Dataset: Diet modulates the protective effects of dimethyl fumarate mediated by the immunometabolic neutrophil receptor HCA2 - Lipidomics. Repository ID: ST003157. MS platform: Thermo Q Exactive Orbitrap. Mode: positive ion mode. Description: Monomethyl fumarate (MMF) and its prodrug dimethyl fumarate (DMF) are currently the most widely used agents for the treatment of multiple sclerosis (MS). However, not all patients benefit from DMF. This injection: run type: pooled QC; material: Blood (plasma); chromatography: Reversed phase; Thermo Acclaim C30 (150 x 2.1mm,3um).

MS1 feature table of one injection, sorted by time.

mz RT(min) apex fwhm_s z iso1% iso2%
386.3770 21.88 9.4e5 11 - - -
535.5448 21.88 6.3e5 23 - - -
1299.2536 21.93 6.2e6 11 - - -
993.9371 21.93 6.0e6 8 1 79 -
617.5861 21.93 4.8e6 11 1 52 -
895.8089 21.93 4.4e6 14 1 57 -
746.6805 21.93 3.3e6 11 1 40 -
843.7770 21.93 2.3e6 11 1 52 -
921.8239 21.93 1.7e6 17 1 73 -
998.9113 21.93 1.7e6 14 1 62 -
873.7754 21.93 3.9e5 14 - - -
383.3666 21.97 9.0e6 14 - - -
647.5736 21.97 6.1e6 11 1 47 -
1929.7971 21.97 5.4e6 17 1 141 -
682.6454 21.97 4.4e6 20 1 42 -
2574.3614 21.97 3.3e6 11 - - -
939.8350 21.97 2.6e6 14 1 55 -
2576.3735 21.97 2.3e6 11 - - -
1985.8375 21.97 1.3e6 8 1 39 -
967.8907 21.97 9.4e5 23 - - -
1916.7928 21.97 9.1e5 20 - - -
968.8475 21.97 8.9e5 11 - - -
1158.0478 21.97 8.2e5 11 - - -
1157.0411 21.97 6.9e5 20 - - -
1131.0240 21.97 5.8e5 17 - - -
1281.2209 22.02 9.3e6 11 1 95 80
1312.1907 22.02 5.5e6 14 1 91 53
1905.8049 22.02 4.3e6 11 - - -
1936.7689 22.02 4.0e6 9 1 164 -
965.8512 22.02 3.7e6 14 1 53 -
1910.7553 22.02 3.1e6 9 1 150 -
991.8668 22.02 2.6e6 11 1 63 -
1338.2044 22.02 2.4e6 11 1 96 48
1962.7786 22.02 2.1e6 9 1 156 -
687.6045 22.02 2.0e6 11 1 58 -
913.8206 22.02 1.4e6 9 - - -
656.6342 22.02 1.4e6 12 - - -
1977.7931 22.02 1.3e6 12 - - -
1290.2088 22.02 1.3e6 11 - - -
968.9007 22.02 1.2e6 20 1 75 -
904.8706 22.02 8.8e5 14 1 72 -
579.5711 22.02 7.8e5 26 - - -
1322.1758 22.02 6.6e5 14 - - -
1286.1773 22.06 3.8e6 12 1 98 54
645.6192 22.06 2.8e6 17 1 47 -
1012.9273 22.06 2.4e6 17 1 66 -
860.8448 22.06 1.6e6 12 1 70 -
834.8291 22.06 1.4e6 12 - - -
886.8614 22.06 8.7e5 9 - - -
1296.1625 22.06 7.5e5 12 1 106 -
619.6038 22.12 9.1e6 15 1 44 -
944.9029 22.12 5.8e6 15 1 66 -
948.8968 22.12 4.3e6 14 1 63 -
974.9125 22.12 3.3e6 14 1 63 -
922.8816 22.12 2.7e6 12 1 63 -
1000.9284 22.12 2.1e6 12 1 71 -
970.9184 22.12 1.9e6 12 1 68 -
953.8521 22.12 9.6e5 9 1 68 -
865.8008 22.12 9.1e5 12 - - -
808.8135 22.12 9.0e5 9 1 52 -
979.8684 22.12 8.6e5 12 1 58 -
975.8729 22.12 7.7e5 14 1 67 -
927.8370 22.12 6.1e5 12 1 78 -
901.8610 22.12 5.6e5 12 1 82 -
813.7677 22.12 5.5e5 12 - - -
927.8773 22.12 5.3e5 12 - - -
563.5775 22.12 3.0e5 14 - - -
892.8725 22.17 9.1e6 12 1 62 -
897.8275 22.17 8.6e6 12 1 62 20
918.8879 22.17 7.3e6 14 1 62 21
923.8432 22.17 5.5e6 14 1 66 22
949.8583 22.17 3.5e6 12 1 65 -
647.6351 22.17 2.2e6 12 1 48 -
1550.4394 22.17 3.8e5 11 - - -
1524.4239 22.17 3.4e5 13 1 70 -
552.5083 22.17 3.3e5 11 - - -
882.7638 22.17 2.3e5 29 - - -
871.8120 22.21 5.4e6 11 1 61 -
866.8568 22.21 4.5e6 11 1 62 -
621.6189 22.21 3.6e6 11 1 43 10
701.6226 22.21 1.2e6 13 1 56 -
1353.2268 22.21 9.6e5 17 - - -
848.8452 22.21 5.3e5 13 - - -
874.8608 22.21 4.3e5 13 - - -
853.8022 22.21 3.4e5 10 - - -
879.8173 22.21 3.3e5 13 - - -
2005.8321 22.21 2.8e5 13 - - -
944.8499 22.21 2.7e5 16 - - -
1351.2097 22.21 2.7e5 12 - - -
1576.4584 22.21 2.0e5 11 - - -
1507.2900 22.21 2.0e5 10 1 84 55
962.9144 22.26 8.4e6 12 1 67 24
988.9295 22.26 6.5e6 15 1 70 27
1014.9452 22.26 2.8e6 12 1 74 -
967.8695 22.26 2.7e6 12 1 68 23
1354.2392 22.26 2.4e6 12 1 98 50
993.8850 22.26 2.1e6 15 1 65 23
1349.2831 22.26 1.9e6 12 1 94 52
1019.9011 22.26 1.0e6 12 1 57 -
1066.9765 22.26 4.6e5 10 1 71 -
697.6706 22.26 4.4e5 16 - - -
822.8291 22.26 2.8e5 12 - - -
1071.9331 22.26 1.9e5 12 - - -
1980.8384 22.30 9.4e6 9 1 138 102
1975.8866 22.30 5.3e6 7 1 142 105
936.8984 22.30 4.1e6 12 1 65 22
670.6515 22.30 3.6e6 12 1 48 12
1306.2450 22.30 3.4e6 9 1 95 -
675.6068 22.30 3.2e6 12 1 47 10
941.8545 22.30 1.3e6 12 1 65 19
1979.8239 22.30 1.3e6 14 - - -
2006.8512 22.30 7.7e5 10 1 134 101
1954.8088 22.30 7.3e5 21 - - -
1974.8805 22.30 7.0e5 10 - - -
906.8883 22.30 6.6e5 12 1 69 -
911.8440 22.30 6.1e5 12 - - -
1948.8623 22.30 5.2e5 15 - - -
1348.1928 22.30 3.7e5 16 1 94 -
958.9199 22.30 2.8e5 12 1 79 -
607.6041 22.33 5.6e5 12 - - -
888.8783 22.33 5.3e5 12 1 65 -
932.9048 22.33 5.1e5 13 1 61 -
885.8280 22.33 4.9e5 10 1 69 -
880.8743 22.33 4.7e5 10 1 58 -
937.8586 22.33 2.9e5 13 1 80 -
716.6346 22.33 2.4e5 9 - - -
1054.9774 22.33 2.3e5 11 1 66 -
997.9402 22.33 2.3e5 16 1 95 -
823.5164 22.33 2.0e5 56 - - -
635.6361 22.33 1.9e5 9 - - -
1092.9921 22.33 1.7e5 9 1 83 -
1001.8894 22.33 1.6e5 17 1 81 -
1263.1928 22.37 3.6e6 7 1 100 46
976.9307 22.37 1.9e6 11 1 63 19
1002.9462 22.37 1.0e6 13 1 69 -
673.6521 22.37 8.0e5 12 1 49 -
862.8625 22.37 6.9e5 12 1 66 22
1268.1479 22.37 5.0e5 9 1 102 -
1028.9619 22.37 4.6e5 13 1 81 -
893.8337 22.37 2.4e5 13 - - -
1994.8524 22.37 2.3e5 14 1 129 102
894.8404 22.37 2.2e5 13 - - -
1033.9172 22.37 1.7e5 9 1 63 -
1605.4960 22.37 1.6e5 8 - - -
946.9215 22.41 2.9e6 14 1 68 22
647.6369 22.41 2.5e6 12 1 47 -
951.8769 22.41 2.0e6 13 1 67 25
972.9364 22.41 1.2e6 16 1 68 -
950.9152 22.41 1.2e6 13 1 57 19
981.8863 22.41 6.1e5 11 1 66 -
867.8186 22.41 3.9e5 11 1 62 -
955.8704 22.41 3.8e5 13 1 71 24
1007.9024 22.41 3.4e5 13 1 64 25
836.8472 22.41 3.0e5 12 1 67 -
929.8930 22.41 2.5e5 9 1 77 -
925.8614 22.43 4.2e6 9 1 63 22
920.9064 22.43 3.7e6 9 1 67 21
977.8915 22.43 8.4e5 14 1 70 -
1212.9980 22.43 3.9e5 9 1 92 -
675.6678 22.43 3.7e5 10 1 55 -
903.8803 22.43 3.3e5 9 1 73 -
841.8012 22.43 2.8e5 12 - - -
1578.4775 22.43 1.7e5 16 1 131 -
621.6217 22.46 3.0e6 11 1 46 -
899.8464 22.49 2.6e6 9 1 62 20
894.8915 22.49 1.7e6 9 1 61 22
649.6518 22.49 6.7e5 11 1 49 10
1068.9970 22.49 4.4e5 13 1 78 -
1073.9522 22.49 2.0e5 14 1 73 -
1016.9653 22.52 1.4e6 13 1 73 27
1042.9810 22.52 7.0e5 11 1 74 -
1021.9207 22.52 6.1e5 13 1 67 27
1047.9357 22.52 3.1e5 13 1 69 -
990.9499 22.54 2.6e6 11 1 69 26
995.9051 22.54 1.1e6 11 1 69 23
1095.0133 22.54 8.3e5 9 1 78 31
965.9375 22.54 6.3e5 11 1 34 -
316.1885 22.54 4.0e5 880 - - -
1099.9687 22.54 3.6e5 9 1 78 -
969.8900 22.58 4.4e5 11 1 61 22
939.8793 22.58 2.9e5 10 1 68 -
934.9237 22.58 2.3e5 10 1 71 -
1331.2605 22.64 1.3e6 8 1 106 54
1030.9814 22.64 3.5e5 14 1 72 -
1336.2138 22.64 3.0e5 9 1 109 62
913.8641 22.64 2.6e5 8 1 72 -
1083.0149 22.64 2.5e5 9 1 80 -
635.6387 22.64 1.7e5 10 1 47 -
1004.9655 22.67 4.8e5 11 1 64 28
1056.9971 22.67 2.8e5 11 1 77 -
1009.9211 22.67 2.1e5 11 1 68 22
1121.0290 22.67 1.8e5 9 1 67 -
974.9551 22.69 5.0e5 15 1 71 -
979.9098 22.69 4.6e5 17 1 70 28
1109.0295 22.69 3.0e5 9 1 79 34
1000.9702 22.71 1.6e5 15 1 70 -
953.8940 22.76 1.2e6 9 1 67 22
948.9388 22.76 9.1e5 9 1 70 23
675.6695 22.76 4.1e5 12 1 53 -
1044.9973 22.78 1.0e6 12 1 71 28
